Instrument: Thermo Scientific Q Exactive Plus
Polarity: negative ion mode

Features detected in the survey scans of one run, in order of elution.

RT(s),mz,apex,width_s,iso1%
361,267.089,1.9e5,3,14
361,243.082,1.7e5,3,13
361,205.109,1.1e5,12,10
362,254.105,9.1e4,4,15
362,203.003,2.9e5,4,7
363,287.105,2.1e5,3,14
365,291.088,1.1e5,3,14
365,112.986,7.3e5,9,-
366,397.173,7.7e5,2,17
366,437.151,1.0e5,3,23
366,241.120,1.2e5,3,11
367,281.140,1.6e5,4,17
367,203.130,1.4e5,3,9
368,269.104,3.0e5,3,15
369,217.109,1.5e5,3,11
369,163.041,4.8e5,11,-
369,469.082,1.8e5,4,23
369,519.268,1.0e5,8,-
370,112.986,6.8e5,4,-
370,160.041,5.6e5,4,-
370,203.093,9.6e4,4,-
371,473.226,2.1e5,4,23
371,383.046,4.3e5,3,17
371,378.168,1.7e5,3,17
372,112.986,7.1e5,5,-
372,280.087,9.0e4,4,-
372,300.136,7.1e5,9,17
372,445.008,6.7e5,3,14
372,461.998,6.3e5,5,14
372,432.982,2.4e5,4,16
372,430.985,2.0e5,4,13
372,395.008,1.8e5,3,13
372,480.025,1.6e5,3,16
372,277.157,1.4e5,3,13
372,509.002,9.2e4,3,-
372,510.999,9.2e4,4,-
373,299.151,6.0e5,3,15
373,527.088,2.2e5,3,19
373,583.023,1.5e5,4,26
373,163.041,5.1e5,8,10
373,221.046,3.1e5,3,11
373,273.089,2.1e5,3,16
373,362.147,1.9e5,4,19
373,222.024,1.8e5,3,10
373,227.130,1.7e5,4,14
374,281.067,1.3e5,3,15
374,246.992,1.2e5,3,-
374,275.995,9.6e4,5,-
374,199.059,3.5e5,5,7
374,85.066,3.3e5,4,6
374,353.183,1.8e5,4,17
374,216.050,1.5e5,5,-
374,285.133,1.3e5,3,-
374,230.997,1.2e5,5,-
374,263.151,8.8e4,3,-
375,372.215,2.4e5,3,14
375,505.195,1.7e5,3,30
375,357.215,1.6e5,3,16
375,192.067,1.0e5,4,-
375,89.025,9.9e5,9,-
375,181.051,1.4e5,4,11
376,172.099,3.1e5,4,8
377,563.142,2.2e5,8,28
378,505.213,9.5e4,3,23
378,209.083,3.2e5,3,10
379,321.147,2.6e5,4,19
379,490.216,1.6e5,3,18
380,89.025,8.8e5,7,-
380,377.137,3.7e5,3,17
381,383.046,6.6e5,2,16
381,323.136,9.4e5,3,13
383,146.062,3.9e5,4,7
383,182.083,1.3e5,5,-
383,275.021,1.2e5,4,15
383,258.039,1.2e5,4,-
383,542.285,1.1e5,3,-
384,611.257,5.9e5,3,27
384,372.215,1.8e5,4,-
384,112.986,7.3e5,14,-
384,230.140,1.1e5,3,-
385,164.072,3.1e5,4,9
385,207.078,1.9e5,4,10
385,159.067,1.1e5,5,-
385,271.986,1.8e5,5,7
385,107.050,1.5e5,4,8
386,378.168,3.6e5,4,20
386,441.199,6.8e5,3,19
386,563.294,1.0e5,8,25
387,427.235,1.4e5,4,24
388,240.089,2.3e5,4,10
389,517.252,3.8e5,4,22
389,146.966,3.1e5,18,-
390,357.216,1.5e5,6,15
390,358.200,8.2e5,3,15
390,440.257,2.8e5,3,26
390,230.104,1.2e5,3,10
391,455.121,1.1e5,2,22
392,239.093,4.9e5,3,14
392,201.114,1.1e5,4,12
392,172.099,5.5e5,3,8
392,324.131,1.5e5,4,10
392,179.036,1.4e5,5,13
393,112.986,7.5e5,6,-
393,383.045,2.8e5,3,19
394,372.215,2.8e5,3,18
394,330.204,1.1e5,3,-
395,397.209,1.1e5,6,16
395,224.094,8.1e5,4,12
396,300.194,1.3e5,3,13
397,698.338,4.4e5,3,39
397,247.120,1.2e5,3,15
397,288.089,9.5e4,3,14
397,89.025,8.9e5,3,-
397,367.104,6.2e5,3,19
397,534.242,2.0e5,3,21
398,189.077,8.0e5,3,8
399,244.066,9.2e4,9,16
400,250.109,1.6e5,4,15
401,486.258,1.3e5,3,40
401,373.178,1.3e5,9,22
401,358.200,9.5e5,3,17
402,607.320,9.4e4,8,32
403,372.215,3.7e5,3,18
403,277.157,3.4e5,3,16
403,357.216,1.5e5,3,16
403,247.156,1.1e5,3,16
403,89.025,8.6e5,6,-
403,383.046,1.9e5,3,19
403,152.072,1.0e5,8,9
403,175.098,9.5e4,3,7
404,241.109,1.2e5,3,13
405,89.025,8.3e5,6,-
405,485.226,5.5e5,3,22
405,281.068,3.0e5,3,14
405,547.299,2.4e5,3,28
405,330.205,9.4e4,3,17
406,165.056,6.9e5,2,-
406,561.278,5.6e5,3,25
406,367.162,3.1e5,3,18
406,202.109,2.7e5,4,10
406,161.046,1.2e5,17,7
406,439.149,1.2e5,3,18
407,358.200,9.3e5,3,16
407,355.051,1.9e5,3,16
407,215.093,1.3e5,3,11
407,285.172,9.9e4,3,-
407,217.109,2.6e5,3,12
407,162.057,1.5e5,4,-
407,206.083,1.3e5,3,13
408,585.327,9.5e4,3,28
408,253.073,3.6e5,3,13
408,163.041,2.2e5,4,9
408,391.098,1.1e5,3,20
408,247.156,9.6e4,3,-
409,262.071,9.3e4,6,-
411,300.194,2.2e5,3,15
411,227.130,2.2e5,7,13
411,385.058,1.3e5,3,24
411,314.210,9.9e4,3,17
412,202.109,2.3e5,4,-
413,578.268,2.1e5,3,22
413,384.142,3.7e5,6,16
413,367.152,3.0e5,6,18
413,505.213,2.3e5,6,28
413,259.146,2.3e5,6,17
413,303.136,1.1e5,7,18
413,441.235,9.1e4,6,27
414,447.262,1.2e5,3,27
415,269.140,2.1e5,5,14
415,403.162,1.1e5,3,20
415,439.235,1.0e5,4,26
416,173.082,8.2e5,4,8
416,363.077,2.6e5,3,12
416,651.346,9.9e4,8,34
417,544.246,5.4e5,3,26
417,487.210,1.2e5,6,33
417,201.114,9.7e4,3,-
417,261.135,1.1e5,4,16
419,303.099,1.3e5,3,17
419,195.067,8.1e5,3,11
419,246.076,1.5e5,11,-
420,591.325,4.6e5,3,25
420,608.315,2.3e5,3,27
420,237.041,9.0e4,4,-
420,605.304,7.7e5,3,28
420,529.251,6.6e5,3,23
420,431.099,1.5e5,4,24
420,792.270,1.4e5,3,48
420,223.025,9.5e4,3,-
421,250.034,3.0e5,6,8
421,264.981,1.0e5,6,-
422,225.077,2.6e5,4,11
422,165.047,1.3e5,4,-
422,471.261,1.2e5,3,22
422,530.230,3.2e5,4,25
422,165.049,2.9e5,4,-
422,579.152,1.7e5,3,35
422,461.186,1.2e5,3,31
422,123.045,1.0e5,4,-
423,447.262,1.7e5,3,30
